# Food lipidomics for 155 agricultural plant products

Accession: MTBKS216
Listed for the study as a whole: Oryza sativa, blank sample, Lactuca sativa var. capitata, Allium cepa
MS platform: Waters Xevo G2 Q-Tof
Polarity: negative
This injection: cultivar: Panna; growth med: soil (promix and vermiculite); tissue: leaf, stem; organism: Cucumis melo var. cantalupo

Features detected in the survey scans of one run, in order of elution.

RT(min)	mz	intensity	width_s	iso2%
0.56	755.1803	5.8e2	4	-
0.56	255.8216	4.4e2	6	-
0.56	322.7172	2.2e2	2	-
0.57	609.1549	7.0e2	2	-
0.57	261.8933	5.2e2	2	-
0.57	107.0247	2.3e2	1	-
0.57	137.0097	3.8e2	1	-
0.57	169.8760	2.4e2	1	-
0.57	148.0511	2.3e2	2	-
0.58	160.8408	2.8e2	2	-
0.58	134.8648	2.3e2	1	-
0.58	257.8206	4.2e2	4	-
0.58	609.1447	3.4e2	2	-
0.58	162.8412	3.3e2	3	-
0.58	756.1945	2.7e2	3	-
0.58	199.8075	1.9e2	2	-
0.59	773.1922	2.4e2	2	-
0.59	144.9245	2.3e2	3	-
0.60	324.7189	2.0e2	2	-
0.60	144.8818	3.4e2	3	-
0.60	137.0093	3.2e2	1	-
0.61	299.8689	2.4e2	4	-
0.61	256.9527	2.4e2	3	-
0.62	107.0272	2.7e2	2	-
0.63	180.8376	7.4e2	4	-
0.63	195.8108	4.1e2	5	-
0.63	210.9523	6.9e2	2	-
0.63	158.9764	5.1e2	2	-
0.63	303.9388	4.3e2	3	-
0.63	261.8964	4.0e2	4	-
0.63	339.9193	2.0e2	2	-
0.64	206.9697	2.4e2	3	-
0.65	755.1746	3.4e2	3	-
0.65	137.0105	3.3e2	2	-
0.66	174.9539	3.1e2	2	-
0.66	223.8404	2.2e2	2	-
0.66	309.2030	3.0e2	5	-
0.66	769.1588	2.8e2	4	-
0.66	107.0223	2.2e2	2	-
0.66	259.8182	2.9e2	2	-
0.67	178.9800	3.6e2	2	-
0.68	210.9477	3.7e2	2	-
0.68	318.7201	2.1e2	3	-
0.68	320.7154	4.0e2	4	-
0.68	162.8397	2.8e2	4	-
0.69	189.8535	3.5e2	1	-
0.69	148.0526	2.5e2	2	-
0.69	293.1689	2.5e2	1	-
0.69	162.8443	2.3e2	3	-
0.70	160.8466	3.9e2	2	-
0.70	609.1389	2.6e2	2	-
0.70	263.8883	2.0e2	3	-
0.72	293.1774	4.3e2	2	-
0.72	142.8846	3.7e2	2	-
0.72	195.8149	4.5e2	2	-
0.72	772.1844	4.3e2	2	-
0.72	144.8772	2.2e2	2	-
0.73	210.9508	4.6e2	3	-
0.73	199.8059	5.6e2	4	-
0.74	322.7155	4.8e2	4	-
0.74	144.9246	2.7e2	1	-
0.74	101.9322	1.9e2	2	-
0.75	134.0342	3.0e2	2	-
0.75	158.9769	2.8e2	4	-
0.75	257.8198	6.8e2	2	-
0.75	206.9724	2.6e2	4	-
0.75	137.0070	2.4e2	5	-
0.75	309.2063	4.0e2	2	-
0.75	609.1440	3.1e2	3	-
0.76	109.0403	6.6e2	3	-
0.76	255.8260	5.6e2	2	-
0.77	293.1722	2.6e2	2	-
0.77	195.8107	5.5e2	7	-
0.78	257.8227	6.9e2	2	-
0.79	299.8670	2.1e2	1	-
0.79	136.0523	3.5e2	2	-
0.79	121.0427	2.5e2	1	-
0.80	255.8217	7.1e2	4	-
0.80	160.8420	3.0e2	6	-
0.80	178.9808	4.1e2	3	-
0.80	324.7107	3.6e2	2	-
0.80	123.0564	2.0e2	2	-
0.81	263.8922	4.0e2	4	-
0.81	341.0558	3.8e2	2	-
0.81	320.7221	3.3e2	4	-
0.81	161.8494	2.1e2	2	-
0.81	171.0673	2.0e2	2	-
0.82	297.8723	2.9e2	2	-
0.83	220.8444	2.4e2	3	-
0.83	148.0518	2.2e2	3	-
0.83	769.1643	2.1e2	4	-
0.83	107.0293	3.1e2	1	-
0.83	252.9999	2.0e2	2	-
0.83	261.8903	3.4e2	3	-
0.83	263.8880	3.0e2	2	-
0.83	187.8607	2.9e2	2	-
0.84	210.9523	3.7e2	3	-
0.84	206.9728	3.4e2	2	-
0.84	255.8244	5.6e2	3	-
0.85	257.8209	4.8e2	7	-
0.85	303.9361	3.1e2	3	-
0.86	178.9766	2.6e2	4	-
0.86	303.9422	2.5e2	2	-
0.87	222.8430	2.3e2	2	-
0.87	210.9500	4.8e2	1	-
0.87	187.8601	2.5e2	4	-
0.87	263.8914	2.1e2	2	-
0.87	311.2173	2.1e2	3	-
0.88	669.4605	2.4e2	3	-
0.88	158.9734	2.3e2	6	-
0.88	223.8388	3.0e2	2	-
0.89	160.8424	2.6e2	4	-
0.90	195.8118	6.9e2	3	-
0.90	158.9781	3.1e2	6	-
0.90	144.9287	2.2e2	2	-
0.90	142.8802	2.2e2	3	-
0.90	693.4597	2.0e2	1	-
0.91	199.8079	3.9e2	5	-
0.92	320.7160	4.6e2	3	-
0.92	144.8813	3.9e2	2	-
0.92	322.7171	3.8e2	4	-
0.92	137.0058	2.6e2	2	-
0.93	206.9691	2.6e2	2	-
0.93	160.8363	2.4e2	1	-
0.93	136.0517	2.4e2	5	-
0.93	265.1458	2.0e2	2	-
0.93	179.8434	2.0e2	3	-
0.93	197.8085	7.2e2	7	-
0.93	134.8670	3.2e2	3	-
0.93	178.9779	2.4e2	3	-
0.93	125.8735	2.2e2	5	-
0.93	311.2265	2.2e2	5	-
0.94	107.0254	3.2e2	4	-
0.95	162.8378	3.2e2	5	-
0.95	305.9307	2.1e2	2	-
0.96	261.8895	5.0e2	1	-
0.96	158.9772	4.3e2	1	-
0.96	206.9744	2.5e2	3	-
0.96	261.8948	3.6e2	3	-
0.96	187.8631	2.2e2	3	-
0.97	106.0413	3.9e2	2	-
0.97	134.0389	3.0e2	3	-
0.97	755.1784	2.3e2	2	-
0.97	771.1815	6.2e2	5	-
0.97	257.8192	4.8e2	4	-
0.97	160.8433	4.0e2	4	-
0.98	693.4453	3.2e2	1	-
0.98	263.8903	3.1e2	3	-
0.98	755.4264	2.2e2	7	-
0.98	109.0444	2.8e2	3	-
0.98	187.8585	3.2e2	2	-
0.98	341.0417	2.7e2	1	-
0.99	206.9738	2.5e2	2	-
0.99	144.9249	2.9e2	2	-
0.99	297.8704	2.8e2	5	-
1.00	158.9762	4.3e2	1	-
1.00	303.9411	3.1e2	6	-
1.00	210.9460	2.6e2	4	-
1.01	261.8953	5.1e2	4	-
1.01	772.1769	3.3e2	4	-
1.02	197.8093	5.7e2	1	-
1.03	109.0412	7.3e2	4	-
1.03	199.8053	4.2e2	6	-
1.03	107.0263	4.0e2	2	-
1.03	125.8726	3.8e2	2	-
1.03	141.8710	2.0e2	2	-
1.03	255.8238	6.1e2	10	-
1.03	259.8140	2.6e2	3	-
1.04	110.0413	2.0e2	2	-
1.04	160.8468	3.4e2	3	-
1.05	180.8415	7.1e2	6	-
1.05	134.8673	4.1e2	2	-
1.06	136.0510	2.7e2	1	-
1.06	297.8744	3.7e2	1	-
1.06	158.9758	3.3e2	6	-
1.06	299.8707	2.7e2	3	-
1.06	148.0542	2.1e2	4	-
1.07	243.9005	2.8e2	2	-
1.07	178.9799	2.4e2	2	-
1.07	303.9384	3.1e2	6	-
1.07	121.0446	2.0e2	1	-
1.08	261.8982	4.6e2	2	-
1.08	669.4521	3.2e2	4	-
1.08	769.1690	2.0e2	2	-
1.08	187.8613	3.7e2	3	-
1.08	178.9760	2.1e2	3	-
1.08	259.8168	2.9e2	2	-
1.08	125.8734	2.5e2	2	-
1.09	263.8923	3.4e2	3	-
1.09	320.7150	3.1e2	3	-
1.09	771.1849	4.6e2	2	-
1.10	255.8238	7.0e2	7	-
1.10	772.1683	3.6e2	2	-
1.10	162.8386	2.9e2	6	-
1.10	255.8198	7.2e2	3	-
1.10	320.7202	6.7e2	2	-
1.10	322.7200	3.2e2	3	-
1.10	144.9241	2.5e2	5	-
1.11	257.8226	6.6e2	3	-
1.11	210.9447	3.5e2	1	-
1.12	134.8640	3.9e2	2	-
1.13	297.8684	2.0e2	4	-
1.13	137.0122	2.9e2	7	-
1.13	322.7149	4.6e2	4	-
1.14	214.8839	2.0e2	1	-
1.14	339.9175	3.4e2	2	-
1.14	162.8400	3.3e2	3	-
1.15	257.8172	4.8e2	3	-
1.15	243.8931	2.7e2	2	-
1.15	199.8067	5.0e2	10	-
1.15	299.8683	2.3e2	4	-
1.15	693.4470	2.2e2	3	-
1.15	144.8819	2.1e2	4	-
1.15	309.1725	2.0e2	2	-
1.17	322.7198	4.2e2	2	-
1.17	168.8907	2.1e2	3	-
1.18	106.0388	2.6e2	2	-
1.18	263.8923	2.7e2	3	-
1.18	259.8203	2.0e2	2	-
1.18	182.8414	1.9e2	3	-
1.18	299.8661	3.4e2	1	-
1.18	160.8408	3.3e2	2	-
1.18	187.8646	2.5e2	3	-
1.18	134.0366	2.1e2	3	-
1.20	142.8817	2.3e2	3	-
1.21	303.9427	2.6e2	2	-
1.21	293.2134	7.5e2	6	-
1.21	291.2040	2.6e2	3	-
1.22	158.9706	2.0e2	4	-
1.23	771.1757	5.2e2	2	-
1.23	769.1638	2.1e2	3	-
1.23	121.0414	2.0e2	3	-
1.24	291.1985	3.3e2	2	-
1.24	223.8450	1.9e2	2	-
1.24	187.8605	2.6e2	1	-
1.25	721.3615	2.3e2	2	-
1.25	341.9201	3.7e2	1	-
1.25	160.8424	2.9e2	2	-
1.26	137.0090	2.8e2	5	-
1.26	297.8650	2.5e2	1	-
1.26	158.9774	3.8e2	6	-
1.26	134.0355	2.6e2	2	-
1.27	210.9495	3.0e2	4	-
1.27	291.2009	2.8e2	2	-
1.27	197.8105	7.3e2	9	-
1.28	243.9032	2.4e2	3	-
1.28	144.9242	2.4e2	1	-
1.29	263.8915	3.0e2	4	-
1.29	142.8843	2.7e2	1	-
1.29	187.8612	2.4e2	4	-
1.29	164.8381	2.4e2	4	-
1.29	341.0490	2.1e2	4	-
1.29	322.7145	3.0e2	3	-
1.29	136.0512	2.2e2	2	-
1.30	312.1772	3.9e2	3	-
1.30	320.7165	2.7e2	6	-
1.30	144.8819	2.2e2	4	-
1.30	261.8940	4.1e2	3	-
1.30	160.8384	2.5e2	1	-
1.30	137.0292	2.4e2	2	-
1.31	162.8401	3.7e2	3	-
1.31	223.8382	3.0e2	2	-
1.32	259.8164	2.4e2	2	-
1.33	142.8829	2.5e2	3	-
1.33	125.8723	3.1e2	2	-
1.34	671.4570	3.6e2	2	-
1.34	772.1962	2.1e2	3	-
1.34	297.8721	3.1e2	3	-
1.34	563.3145	2.6e2	2	-
1.35	106.0399	2.1e2	4	-
1.36	474.2647	6.3e2	6	-
1.36	158.9743	4.5e2	2	-
1.36	243.9022	2.5e2	1	-
1.36	669.4488	3.5e2	2	-
1.36	160.8438	3.3e2	3	-
1.36	180.8395	7.0e2	7	-
1.36	116.9275	2.0e2	2	-
1.37	144.9264	3.2e2	6	-
1.38	299.8670	3.2e2	2	-
1.41	562.3132	3.8e2	4	-
1.41	125.8721	2.4e2	4	-
1.42	197.8128	6.5e2	2	-
1.42	693.4594	3.7e2	2	-
1.42	299.2032	2.4e2	2	-
1.42	100.9326	6.0e2	3	-
1.42	121.0407	2.7e2	2	-
1.42	137.0074	2.7e2	3	-
1.43	299.8643	2.9e2	4	-
1.43	199.8066	4.5e2	6	-
1.44	299.8692	2.1e2	3	-
1.45	259.8198	3.1e2	3	-
1.45	134.0361	4.3e2	2	-
1.45	144.8788	2.8e2	1	-
1.45	130.0405	2.1e2	2	-
1.46	320.7160	3.2e2	2	-
1.46	261.8942	5.6e2	6	-
1.46	144.9262	2.6e2	3	-
1.46	687.2308	1.9e2	2	-
1.46	210.9528	2.4e2	4	-
1.47	341.0527	2.2e2	2	-
1.47	142.8883	2.0e2	2	-
1.48	162.8403	2.6e2	3	-
1.48	195.8097	6.7e2	4	-
1.48	199.8040	6.7e2	2	-
1.48	297.8695	4.0e2	2	-
1.48	771.1707	3.4e2	2	-
1.48	320.7202	3.0e2	5	-
1.49	195.8141	6.7e2	5	-
1.49	481.2600	3.4e2	3	-
1.49	106.0418	2.0e2	5	-
1.50	693.4422	3.7e2	2	-
1.50	160.8448	3.5e2	3	-
1.50	141.8702	2.1e2	3	-
1.50	671.4658	2.6e2	5	-
1.51	255.8244	6.8e2	7	-
1.51	771.1855	4.4e2	3	-
1.51	263.8951	2.4e2	2	-
1.52	772.1721	1.9e2	4	-
1.52	560.3181	3.1e2	4	-
1.53	672.4698	3.7e2	2	-
1.53	303.9386	2.2e2	2	-
1.53	513.2976	3.1e2	2	-
1.53	142.8830	2.7e2	3	-
1.53	180.8410	7.4e2	10	-
1.53	259.8129	3.4e2	2	-
1.53	322.7187	2.9e2	3	-
1.54	261.8920	3.6e2	3	-
1.54	576.3096	2.8e2	2	-
1.55	559.3104	7.0e2	2	-
1.55	144.9249	2.7e2	2	-
1.55	669.4449	3.3e2	4	-
1.55	101.9348	2.9e2	2	-
1.55	931.4899	2.3e2	2	-
1.55	769.1755	2.2e2	1	-
1.56	299.8696	2.0e2	2	-
1.56	666.0674	2.6e2	2	-
1.56	299.8639	2.4e2	3	-
1.56	560.3264	2.0e2	2	-
1.57	771.1754	4.0e2	6	-
1.57	320.7203	3.2e2	7	-
1.59	259.8174	6.6e2	2	-
1.59	189.8668	3.7e2	2	-
1.59	220.8451	2.8e2	5	-
1.59	559.3067	4.9e2	3	-
1.59	160.8445	3.5e2	1	-
1.59	162.8406	3.4e2	5	-
1.59	691.4361	2.3e2	4	-
1.59	667.0662	3.3e2	2	-
1.59	220.8488	2.1e2	2	-
1.59	106.0434	2.0e2	2	-
1.60	666.0519	4.2e2	3	-
1.60	565.3386	4.0e2	2	-
1.60	885.4856	3.0e2	5	-
1.60	324.7135	2.0e2	3	-
1.60	223.8421	1.9e2	3	-
1.61	564.3339	6.6e2	2	-
1.61	559.3215	4.7e2	4	-
1.61	144.0583	2.3e2	2	-
1.61	666.0615	4.8e2	2	-
1.61	144.8776	2.6e2	4	-
1.61	257.8195	4.8e2	5	-
1.61	144.9216	2.7e2	4	-
1.61	341.9189	2.4e2	2	-
1.62	206.9684	2.0e2	2	-
1.62	134.0370	2.8e2	3	-
1.62	297.8724	2.7e2	2	-
1.63	739.4281	3.0e2	5	-
1.63	148.0513	2.5e2	2	-
1.63	107.0272	2.2e2	1	-
1.64	559.3111	5.0e2	2	-
1.64	180.8431	4.7e2	3	-
1.64	123.0569	3.2e2	1	-
1.65	669.4522	3.5e2	6	-
1.65	225.8016	2.5e2	2	-
1.66	199.8068	5.1e2	3	-
1.66	769.1609	2.2e2	1	-
1.66	160.8417	3.6e2	2	-
1.66	153.8703	2.0e2	2	-
1.66	772.1810	1.9e2	2	-
1.67	670.4551	4.9e2	1	-
1.67	255.8228	7.0e2	6	-
1.67	299.2045	2.4e2	3	-
1.67	101.9340	2.1e2	3	-
1.68	322.7146	3.9e2	2	-
1.68	476.2764	6.8e2	2	-
1.68	158.9768	5.0e2	6	-
1.69	257.8220	4.6e2	3	-
1.69	883.4735	5.2e2	5	-
1.69	243.9031	2.7e2	3	-
1.69	125.0399	2.5e2	3	-
1.69	144.9229	2.9e2	3	-
1.70	158.9735	6.1e2	2	-
1.70	217.8515	2.4e2	2	-
1.70	320.7164	2.4e2	1	-
1.71	119.0272	3.9e2	2	-
1.71	187.8608	3.3e2	3	-
1.71	261.8900	3.2e2	5	-
1.71	261.9010	2.7e2	2	-
1.71	337.2087	2.1e2	1	-
1.71	134.0366	2.0e2	4	-
